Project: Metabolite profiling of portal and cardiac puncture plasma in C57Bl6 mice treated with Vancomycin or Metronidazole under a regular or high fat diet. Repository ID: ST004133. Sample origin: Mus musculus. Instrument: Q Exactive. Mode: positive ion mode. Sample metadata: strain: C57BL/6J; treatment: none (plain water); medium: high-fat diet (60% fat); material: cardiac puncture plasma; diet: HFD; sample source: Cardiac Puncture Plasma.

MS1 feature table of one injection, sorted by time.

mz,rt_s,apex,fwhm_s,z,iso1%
174.049,486,2.1e5,3,-,-
614.340,486,1.7e5,4,-,-
647.313,486,4.5e5,3,2,54
152.067,486,3.1e5,2,-,-
625.332,486,3.1e5,3,-,-
658.304,487,2.3e5,4,2,64
427.300,487,3.1e5,5,2,41
214.080,487,1.7e5,6,-,-
345.136,488,1.4e6,3,1,15
496.301,488,4.6e5,10,2,53
76.075,488,2.7e6,1,-,-
169.057,488,6.0e5,1,-,-
90.976,488,2.4e5,3,-,-
173.200,489,2.8e5,73,-,-
173.077,489,3.5e5,14,-,-
151.143,490,2.0e6,3,1,6
509.309,490,2.6e5,4,1,21
207.013,491,1.2e6,6,1,6
171.185,491,5.7e5,142,-,-
375.062,491,2.5e5,5,-,-
222.987,491,2.3e5,5,-,-
467.230,491,1.8e5,3,2,57
187.029,491,2.3e6,4,1,6
167.021,491,1.8e6,5,-,-
302.157,491,1.9e5,2,-,-
171.061,492,5.2e5,4,-,-
203.113,492,5.0e5,3,-,-
127.049,492,4.0e5,3,-,-
272.206,492,2.6e5,5,-,-
193.057,492,2.0e5,3,-,-
133.060,492,2.8e5,1,-,-
510.146,492,1.7e5,5,-,-
488.164,492,1.2e6,4,1,21
244.585,492,6.8e5,4,2,33
186.028,492,2.8e5,2,-,-
391.281,492,2.4e5,21,-,-
148.073,492,2.2e6,4,-,-
315.125,492,1.4e6,5,1,14
359.088,492,6.4e5,7,-,-
293.143,492,1.9e5,2,-,-
